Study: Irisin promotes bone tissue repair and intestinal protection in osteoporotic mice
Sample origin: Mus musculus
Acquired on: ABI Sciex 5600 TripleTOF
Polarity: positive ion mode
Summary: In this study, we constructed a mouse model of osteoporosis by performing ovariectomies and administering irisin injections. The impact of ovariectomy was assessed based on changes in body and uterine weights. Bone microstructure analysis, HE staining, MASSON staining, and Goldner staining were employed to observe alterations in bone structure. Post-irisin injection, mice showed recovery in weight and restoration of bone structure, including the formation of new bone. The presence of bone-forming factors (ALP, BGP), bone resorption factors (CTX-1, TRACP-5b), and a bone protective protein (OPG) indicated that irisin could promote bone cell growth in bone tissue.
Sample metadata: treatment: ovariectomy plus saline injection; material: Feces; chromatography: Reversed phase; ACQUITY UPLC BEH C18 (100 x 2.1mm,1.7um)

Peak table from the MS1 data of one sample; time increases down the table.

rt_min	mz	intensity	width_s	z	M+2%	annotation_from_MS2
0.81	203.1507	1.4e7	3	-	-
0.81	132.0769	1.4e7	3	-	-
0.81	214.1304	1.1e7	3	-	-
0.82	148.1334	2.4e9	4	1	-	C7H18NO2+
0.82	116.0710	6.1e8	5	1	1
0.82	171.0767	5.9e7	3	1	-
0.82	132.1021	4.3e7	5	1	-
0.82	114.0666	4.0e7	4	-	-
0.82	146.1179	3.1e7	4	1	14	C7H16NO2+
0.82	162.1127	1.8e7	4	-	-
0.82	318.0955	1.6e7	3	-	-
0.82	375.1766	1.1e7	3	-	-
0.83	118.0865	1.8e9	3	1	-
0.83	280.1395	7.0e8	3	1	2	C11H22NO7+
0.83	101.0602	4.3e8	2	1	-	C5H9O2+
0.83	100.0762	2.3e8	3	1	-
0.83	112.0510	3.1e7	5	-	-	C4H6N3O+
0.83	345.1660	2.5e7	3	-	-
0.83	189.1237	2.2e7	4	1	-
0.83	190.1441	2.0e7	3	-	-
0.83	131.1181	1.9e7	3	-	-
0.83	212.1034	1.6e7	3	-	-
0.83	266.1239	1.3e7	5	-	-
0.83	175.1081	1.1e7	9	-	-
0.83	293.1710	1.1e7	3	-	-
0.83	442.1927	1.1e7	3	-	-
0.84	160.1335	6.6e8	3	1	-	C8H18NO2+
0.84	250.1289	3.0e8	3	1	-	C10H20NO6+
0.84	141.0661	2.9e8	3	1	-
0.84	123.0556	4.7e7	3	-	-	C6H7N2O+
0.84	262.1290	4.5e7	4	1	-	C11H20NO6+
0.84	173.0924	4.3e7	3	1	-
0.84	154.0976	3.1e7	3	-	-	N-Acetylhistamine, C7H11N3O [M+H]+
0.84	176.0921	2.9e7	4	1	-	C7H14NO4+
0.84	232.1184	2.3e7	3	-	-
0.84	382.1712	2.2e7	3	-	-
0.84	283.1406	2.2e7	3	-	-
0.84	187.1081	1.6e7	5	-	-
0.84	204.1234	1.4e7	3	-	-
0.84	286.1401	1.2e7	3	-	-
0.84	228.1462	9.6e6	2	-	-
0.85	192.1598	5.9e7	3	-	-	C9H22NO3+
0.85	130.0865	5.4e7	5	1	-
0.85	174.1128	4.7e7	3	-	-	C8H16NO3+
0.85	264.1448	4.4e7	3	-	-	C11H22NO6+
0.85	190.1077	3.0e7	3	1	-
0.85	215.1395	2.5e7	3	1	-	C10H19N2O3+
0.85	229.1552	2.5e7	2	-	-
0.85	145.1338	1.9e7	3	-	-
0.85	188.0921	1.6e7	3	-	-
0.85	247.1295	1.3e7	3	-	-
0.85	146.1542	1.0e7	3	-	-
0.86	204.0871	1.6e7	19	1	-	C8H14NO5+
0.86	137.0460	1.4e7	7	-	-
0.87	150.0586	4.1e7	5	1	-	C5H12NO2S+
0.87	182.0816	2.5e7	4	1	-	C9H12NO3+
0.87	176.1033	1.6e7	15	1	-	C6H14N3O3+
0.88	101.0313	7.0e7	7	-	-
0.88	119.5247	2.4e7	4	1	-
0.88	92.0261	1.5e7	5	-	-
0.88	146.9964	1.2e7	6	1	11
0.90	130.0502	1.7e7	8	-	-
0.90	112.5391	1.6e7	7	-	-
0.90	101.0037	1.1e7	8	-	-
0.90	240.0872	1.1e7	4	1	-
0.90	184.0608	1.0e7	3	-	-
0.91	225.0106	2.6e7	6	1	16	C7H10KN2O2S+
0.91	132.0658	2.6e7	15	1	-
0.91	188.0231	2.3e7	6	1	13
0.91	120.0658	1.7e7	14	-	-	C4H10NO3+
0.91	109.0199	1.7e7	6	-	-
0.91	162.0764	1.6e7	8	1	-
0.92	79.0219	7.0e8	5	-	-
0.92	140.0345	4.5e7	4	1	-
0.92	148.0609	3.8e7	15	1	-
0.92	86.0971	1.3e7	10	-	-
0.93	124.0397	1.2e8	4	1	-	C6H6NO2+
0.95	190.1078	2.5e7	5	-	-	C8H16NO4+
1.01	136.0621	8.6e7	9	-	-	C5H6N5+
1.05	136.0620	1.1e8	3	-	-	C5H6N5+
1.05	99.0810	7.3e7	7	-	-	C6H11O+
1.08	79.0219	5.6e8	5	-	-
1.11	136.0620	3.1e8	3	-	-	C5H6N5+
1.11	99.0810	9.6e7	15	-	-	C6H11O+
1.13	139.0503	2.6e7	3	-	-	Urocanic acid, C6H6N2O2 [M+H]+
1.13	174.0765	1.6e7	22	1	-	C7H12NO4+
1.15	113.0349	5.2e7	6	1	-	Uracil, C4H4N2O2 [M+H]+
1.15	173.0924	1.5e7	5	-	-
1.16	79.0219	7.3e8	5	1	6
1.16	136.0620	6.6e8	3	1	-	C5H6N5+
1.16	160.1336	2.1e8	5	1	-	C8H18NO2+
1.16	250.1291	1.3e8	5	1	-	C10H20NO6+
1.16	139.0504	1.2e8	3	1	-	C6H7N2O2+
1.16	112.0510	4.3e7	4	1	28
1.16	262.1291	3.0e7	4	1	-
1.16	86.0971	2.8e7	4	1	-
1.16	118.1229	2.0e7	5	-	-
1.16	280.1759	1.6e7	4	1	-
1.16	154.0977	1.1e7	5	-	-	N-Acetylhistamine, C7H11N3O [M+H]+
1.16	146.1541	1.0e7	4	-	-
1.17	124.0396	6.7e8	3	1	-	C6H6NO2+
1.17	137.0460	3.4e8	3	1	-
1.17	192.1599	1.9e8	3	1	-	C9H22NO3+
1.17	150.0586	1.7e8	3	1	33
1.17	166.0727	8.4e7	3	1	-
1.17	102.1283	7.6e7	3	1	-
1.17	145.1338	7.0e7	3	1	-
1.17	174.1128	5.5e7	3	1	-	C8H16NO3+
1.17	190.1078	4.6e7	3	1	-
1.17	133.0321	3.2e7	3	-	-	C5H9O2S+
1.17	146.1177	2.8e7	3	1	-
1.17	156.0657	2.8e7	3	1	-
1.17	170.0815	2.6e7	3	-	-
1.17	144.1021	2.5e7	3	-	-
1.17	123.0556	2.3e7	5	-	-	C6H7N2O+
1.17	168.1134	2.3e7	3	-	-
1.17	307.1869	2.2e7	3	-	-
1.17	382.1714	2.1e7	3	1	-
1.17	187.1081	1.8e7	3	-	-
1.17	188.0922	1.7e7	4	1	-
1.17	247.1295	1.6e7	3	-	-
1.17	186.0765	1.4e7	6	1	-
1.17	228.1462	1.3e7	3	-	-
1.17	232.1184	1.3e7	4	-	-
1.17	323.1358	1.3e7	3	-	-
1.17	283.1407	1.3e7	5	1	-
1.17	238.1554	1.2e7	4	-	-
1.17	286.1403	1.1e7	3	1	-
1.17	204.1235	9.6e6	4	-	-
1.17	104.0533	9.6e6	3	-	-
1.18	230.1869	1.2e8	3	1	-
1.18	229.1552	3.2e7	27	1	-	C11H21N2O3+
1.18	312.1117	2.4e7	4	1	-
1.18	202.1806	1.8e7	3	-	-
1.18	285.1563	1.7e7	3	-	-
1.18	246.1341	1.7e7	5	1	-
1.18	217.1187	1.5e7	4	-	-
1.18	112.0397	1.5e7	5	-	-
1.18	235.1194	1.5e7	3	-	-
1.18	246.1277	1.2e7	3	-	-
1.18	204.1347	1.1e7	5	-	-
1.19	264.1448	1.2e8	4	1	2	C11H22NO6+
1.19	140.0344	8.4e7	5	1	-	C6H6NO3+
1.19	400.1468	3.8e7	3	1	-
1.19	125.1076	1.2e7	3	-	-
1.21	153.0410	1.5e8	3	1	-
1.21	215.1396	5.8e7	5	1	-	C10H19N2O3+
1.21	271.1407	1.8e7	4	1	11	C11H19N4O4+
1.21	182.1291	1.5e7	3	-	-	C9H16N3O+
1.21	130.0501	1.5e7	6	-	-
1.22	162.0764	2.6e7	5	1	-	C6H12NO4+
1.22	344.1346	2.2e7	7	1	-
1.22	213.1239	1.4e7	9	1	-
1.23	184.0609	6.1e7	4	1	-
1.23	416.1419	1.4e7	4	1	-	C15H22N5O9+
1.23	245.1614	1.4e7	5	1	-
1.23	154.0501	1.2e7	4	-	-
1.24	227.1396	1.4e7	13	-	-	C11H19N2O3+
1.25	182.0816	2.3e8	5	1	-	C9H12NO3+
1.25	165.0551	3.9e7	5	1	-
1.25	136.0759	2.9e7	5	1	-	C8H10NO+
1.25	123.0444	1.1e7	5	-	-
1.25	190.0714	9.9e6	5	-	-
1.26	79.0219	2.7e8	5	-	-
1.26	132.1021	1.6e8	3	-	-
1.26	86.0971	6.6e7	3	-	-
1.26	82.5377	1.0e7	31	-	-
1.29	174.1241	1.2e7	11	1	-
1.32	86.0971	1.9e8	3	-	-
1.32	79.0220	1.4e8	5	-	-
1.32	268.1047	3.3e7	5	1	-	C10H14N5O4+
1.34	133.1055	4.9e7	4	-	-
1.35	86.0971	2.8e8	7	1	-
1.37	136.0620	5.9e7	4	-	-	C5H6N5+
1.39	99.0810	9.7e7	8	-	-	C6H11O+
1.39	240.0871	3.3e7	7	1	-	C11H14NO5+
1.39	284.0994	1.1e7	6	1	-	C10H14N5O5+
1.39	241.1551	9.5e6	19	1	-
1.40	252.1095	3.1e8	5	1	1
1.40	136.0620	9.1e7	4	1	-	C5H6N5+
1.43	79.0220	7.6e7	6	-	-
1.44	132.1021	8.8e8	12	1	-
1.44	276.1447	4.9e7	15	1	-
1.44	190.1078	3.1e7	18	1	-	C8H16NO4+
1.44	145.0497	1.9e7	8	1	-	C6H9O4+
1.46	86.0970	2.3e8	6	-	-
1.47	294.1553	1.9e8	15	1	2
1.47	99.0809	1.0e8	6	-	-	C6H11O+
1.47	81.0706	3.5e7	51	1	-
1.48	236.1862	3.5e7	7	1	-
1.49	294.2182	3.5e7	5	1	-
1.50	152.0569	7.6e7	3	-	-
1.50	204.1235	2.0e7	12	1	3	C9H18NO4+
1.50	107.0496	1.6e7	6	1	-
1.50	140.0820	1.5e7	6	1	-	C6H10N3O+
1.50	146.1654	1.5e7	5	1	-
1.50	219.6341	1.2e7	7	2	-
1.53	137.0460	8.6e7	3	-	-
1.53	127.0505	4.9e7	7	1	-	Thymine, C5H6N2O2 [M+H]+
1.53	153.0661	1.2e7	8	1	-
1.54	152.0569	9.7e7	3	1	-
1.54	268.1047	2.7e7	6	1	2	2'-Deoxyguanosine, C10H13N5O4 [M+H]+
1.55	167.0818	9.8e6	7	1	-	C8H11N2O2+
1.57	90.5265	1.0e7	69	-	-
1.58	137.0460	1.5e8	5	1	-
1.58	181.1340	1.3e7	8	1	-
1.59	99.0810	9.7e7	11	-	-	C6H11O+
1.59	184.0609	2.9e7	6	1	-
1.59	229.1189	1.3e7	8	1	-
1.61	198.0952	1.5e7	7	1	-
1.63	307.1230	1.1e7	5	1	-	C14H19N4O2S+
1.65	158.1179	1.5e7	6	1	-	C8H16NO2+
1.67	434.1901	4.9e7	5	1	8
1.67	153.0411	1.8e7	6	1	3	C5H5N4O2+
1.69	188.1287	1.2e7	12	1	-	C9H18NO3+
1.74	99.0810	7.5e7	41	-	-	C6H11O+
1.75	245.1505	2.2e7	8	1	-
1.79	115.0395	9.2e7	3	-	-
1.80	101.0603	2.4e7	7	1	-
1.80	196.0975	1.5e7	5	1	-	C10H14NO3+
1.80	215.1397	1.1e7	11	1	-	C10H19N2O3+
1.81	145.0499	4.4e7	7	1	-	C6H9O4+
1.81	144.0481	1.2e7	5	-	-
1.83	115.0394	1.6e8	3	1	1	C5H7O3+
1.83	87.0447	1.2e7	7	-	-	C4H7O2+
1.84	166.0867	6.4e7	2	-	-
1.84	120.0811	1.9e7	2	-	-	C8H10N+
1.86	280.2126	1.9e7	5	1	-
1.87	127.0506	4.2e7	5	1	-
1.88	162.0554	3.8e7	7	1	-	C9H8NO2+
1.88	224.0559	1.4e7	7	1	-	C10H10NO5+
1.90	262.1292	6.0e7	5	1	-	C11H20NO6+
1.90	310.1291	1.2e7	7	1	-
1.91	166.0865	6.0e8	5	1	-
1.91	120.0811	1.9e8	5	1	-	C8H10N+
1.91	328.1399	5.8e7	7	1	2
1.91	278.1605	2.1e7	11	1	-	C12H24NO6+
1.91	103.0547	1.3e7	5	1	-
1.91	231.1345	1.1e7	5	1	-
1.92	260.1499	1.3e7	11	1	-	C12H22NO5+
1.94	297.1452	1.3e7	7	1	-
1.97	100.0762	4.6e7	6	1	-
1.97	242.1869	2.7e7	5	1	-	C12H24N3O2+
1.97	228.0508	1.1e7	7	1	-	C9H10NO6+
1.98	214.1080	3.9e7	5	1	-	C10H16NO4+
1.98	196.0974	1.9e7	5	1	-	C10H14NO3+
1.98	233.1502	1.3e7	7	1	-
1.99	169.0975	1.4e7	5	1	-	C8H13N2O2+
2.00	220.1186	1.1e8	5	1	1	pantothenic acid, C9H17NO5 [M+H]+
2.00	279.1348	1.3e7	7	1	-	C14H19N2O4+
2.01	302.1720	9.5e6	5	1	-	C13H24N3O5+
2.03	237.1603	9.8e6	5	1	-
2.05	302.1970	3.2e7	5	1	-
2.05	189.1238	1.3e7	10	1	-
2.05	270.1931	1.3e7	6	1	-
2.08	243.1836	2.4e7	4	2	-
2.09	308.1978	4.0e7	4	1	-
2.14	267.1710	4.3e7	5	1	-
2.19	229.1554	3.5e7	10	1	-
2.19	345.1316	1.8e7	4	1	-
2.22	146.0603	1.2e7	7	1	-
2.25	467.2512	1.1e7	4	1	-
2.25	206.0452	1.1e7	5	1	-	C10H8NO4+
2.26	205.0976	9.8e7	4	1	-	Tryptophan, C11H12N2O2 [M+H]+
2.26	188.0710	6.1e7	4	1	-
2.29	137.0092	1.4e7	6	1	8
2.29	261.1451	9.7e6	9	1	-	gamma-Glutamylleucine, C11H20N2O5 [M+H]+
2.30	322.2134	1.4e7	5	1	-	C17H28N3O3+
2.31	319.1519	1.4e7	5	1	-
2.31	308.1975	9.5e6	6	1	-
2.34	129.0549	4.0e7	3	-	-	4-Hydroxy-2,5-Dimethylfuran-3(2h)-One, C6H8O3 [M+H]+
2.34	127.0393	2.4e7	7	1	-	C6H7O3+
2.37	129.0548	6.0e7	4	1	-	4-Hydroxy-2,5-Dimethylfuran-3(2h)-One, C6H8O3 [M+H]+
2.39	271.1733	1.8e7	5	2	-
2.42	190.0502	2.4e8	7	1	-
2.43	165.0549	2.4e7	4	1	-
2.43	183.0656	1.5e7	4	1	-
2.43	262.1655	9.6e6	4	1	-
2.44	144.0809	2.8e7	5	1	-	C10H10N+
2.48	114.0917	1.2e7	9	1	-
2.49	247.1081	1.3e7	5	1	-	C13H15N2O3+
2.50	316.2122	2.9e7	4	1	2	C16H30NO5+
2.52	130.1591	1.2e7	5	1	-
2.53	208.0606	6.0e8	6	1	1	C10H10NO4+
2.53	162.0550	1.4e8	6	1	-	C9H8NO2+
2.53	230.0426	1.2e7	5	1	-
2.54	217.0974	1.8e7	4	1	-
2.54	319.2018	1.4e7	4	1	-	C18H27N2O3+
2.54	370.2343	1.3e7	4	1	-	C18H32N3O5+
2.57	495.2971	1.2e8	4	1	5	C28H39N4O4+
2.57	248.1522	2.4e7	6	2	-
2.63	240.1235	1.2e7	7	1	-	C12H18NO4+
2.64	231.1133	1.9e7	7	1	-	Tetrahydroharman-3-carboxylic acid, C13H14N2O2 [M+H]+
2.70	442.2709	1.4e7	4	1	-	C25H36N3O4+
2.71	258.2068	7.4e7	5	1	1
2.71	269.1752	6.9e7	5	1	-	C15H25O4+
2.71	251.1646	1.1e7	5	1	-
2.72	211.1333	1.1e7	6	1	-
2.74	193.1226	1.4e7	8	1	-	C12H17O2+
2.83	321.2178	1.4e7	5	1	-
2.84	253.1801	4.2e7	5	1	-	C15H25O3+
2.84	235.1697	2.7e7	5	1	-
2.84	223.1697	1.8e7	5	1	-	C14H23O2+
2.87	111.1172	1.2e7	5	1	-	C8H15+
2.88	135.1170	2.3e7	5	1	-
2.88	213.1487	2.0e7	4	1	-
2.88	195.1381	1.8e7	5	1	-	C12H19O2+
2.88	380.2184	1.2e7	4	1	-	C19H30N3O5+
2.90	182.1290	1.1e7	6	1	-
2.91	192.0656	2.9e8	6	1	-
2.91	146.0601	1.2e8	6	1	-	C9H8NO+
2.91	174.0552	3.8e7	6	1	-	C10H8NO2+
2.93	227.1281	4.9e7	6	1	-	C12H19O4+
2.93	209.1175	1.8e7	6	1	-
2.95	323.1606	1.4e7	4	1	-	C16H23N2O5+
3.00	174.1127	1.2e7	9	1	-
3.07	309.2065	1.6e7	9	1	-
3.07	291.1960	1.2e7	7	1	-
3.11	235.1081	1.2e7	4	1	-
3.14	267.1596	1.7e7	5	1	-
3.14	203.1434	1.5e7	5	1	-	C14H19O+
3.14	249.1490	1.1e7	6	1	-
3.23	195.0657	4.1e7	5	1	-
3.23	177.0549	2.2e7	5	1	-
3.25	484.3026	2.0e7	13	1	4	C24H42N3O7+
3.26	395.2911	1.3e7	12	1	-	C22H39N2O4+
3.29	374.2442	1.6e7	4	1	-	C21H32N3O3+
3.30	206.0815	1.3e7	5	1	-	Indolelactic acid, C11H11NO3 [M+H]+
3.30	231.1706	1.1e7	4	1	-	C11H23N2O3+
3.40	218.2117	5.0e7	4	1	-
3.41	468.3074	1.4e7	18	-	-	C24H42N3O6+
3.42	229.1437	1.8e7	5	1	-
3.43	445.2339	3.5e7	5	1	4
3.43	313.1074	3.2e7	7	1	2	C18H17O5+
3.44	397.1797	3.0e7	4	1	3
3.44	234.1491	2.9e7	4	1	-	C14H20NO2+
3.44	219.1745	2.3e7	6	1	-
3.44	365.2805	1.7e7	4	1	-	C21H37N2O3+
3.44	147.1129	1.2e7	4	1	-
3.53	374.2441	4.3e7	4	1	3	C21H32N3O3+
3.55	146.0601	1.2e7	6	1	-	C9H8NO+
3.56	593.3332	3.8e7	4	1	7
3.58	591.3173	9.6e7	5	1	-
3.58	237.1849	1.1e7	4	1	-
3.59	496.3037	1.0e7	9	1	5	C23H47NO8P+
3.61	450.2967	1.2e7	7	1	-
3.62	319.1653	2.2e7	9	1	3	C17H23N2O4+
3.62	150.0914	1.0e7	5	1	-	C9H12NO+
3.63	439.3173	1.1e7	5	1	-	C24H43N2O5+
3.65	176.0707	9.5e6	6	1	-
3.66	411.1918	3.0e7	4	1	3
3.66	452.3123	2.4e7	11	1	4	C24H42N3O5+
3.66	228.1232	1.0e7	5	1	-	C11H18NO4+
3.69	162.0914	1.4e7	6	1	-	C10H12NO+
3.71	441.2023	1.1e8	5	1	4	Diferuloyl putrescine, C24H28N2O6 [M+H]+
3.73	480.2781	1.1e7	6	1	-
3.73	183.0782	1.1e7	5	1	-
3.86	285.0759	5.6e7	5	1	2
3.88	313.1073	1.1e7	4	1	-	C18H17O5+
3.94	401.3376	1.4e7	4	1	-	C22H45N2O4+
3.94	393.2751	1.3e7	4	1	-	C22H37N2O4+
3.96	188.2010	4.6e7	5	1	-	C11H26NO+
3.97	98.5124	1.2e7	87	-	-
4.00	259.2019	1.1e7	4	1	-	C13H27N2O3+
4.01	110.0203	1.3e7	75	-	-
4.02	377.2799	2.1e7	4	1	-
4.05	220.2061	1.4e7	5	1	-	C15H26N+
4.07	246.2429	1.5e8	4	1	1	C14H32NO2+
4.08	345.2426	1.6e7	4	1	-
4.09	413.3051	1.3e7	6	1	-
4.10	306.2429	1.3e7	4	1	-	C19H32NO2+
4.12	541.3488	2.8e7	8	1	6
4.18	395.2907	4.2e7	6	1	2	C22H39N2O4+
4.21	311.2218	1.5e7	5	1	-	C18H31O4+
4.21	347.2427	1.4e7	4	1	-
4.21	293.2110	9.5e6	26	1	-	C18H29O3+
4.22	399.3221	9.7e6	4	1	-	C22H43N2O4+
4.29	379.2956	2.2e8	3	1	3	C22H39N2O3+
4.29	383.3267	3.6e7	3	1	4	C22H43N2O3+
4.29	243.1018	1.8e7	4	1	-	Equol, C15H14O3 [M+H]+
4.30	333.2637	1.5e7	5	1	-	C18H37O5+
4.37	389.2687	6.2e7	5	1	-	C24H37O4+
4.37	295.2268	1.4e7	9	1	-	C18H31O3+
4.44	897.5376	1.0e7	9	-	-
4.48	373.2735	1.3e9	10	1	4
4.48	355.2627	5.5e8	5	1	3	C24H35O2+
4.48	337.2526	3.1e7	5	1	-
4.48	337.1545	1.5e7	4	1	-
4.48	343.2628	1.3e7	5	1	-
4.48	405.2636	1.0e7	13	1	-
4.48	159.1167	1.0e7	11	1	-	C12H15+
4.50	185.1536	1.4e7	6	1	8	C11H21O2+
4.52	381.3110	1.6e7	5	1	-
4.54	431.3154	1.1e7	8	1	-	C27H43O4+
4.56	817.5805	8.0e7	5	1	17	C48H81O10+
4.56	326.2323	3.0e7	5	1	4	C18H32NO4+
4.59	333.2633	1.4e7	12	-	-	C18H37O5+
4.59	297.2421	1.2e7	13	1	-	C18H33O3+
4.60	334.2744	2.4e7	3	1	-
4.64	274.2737	5.3e8	5	1	1
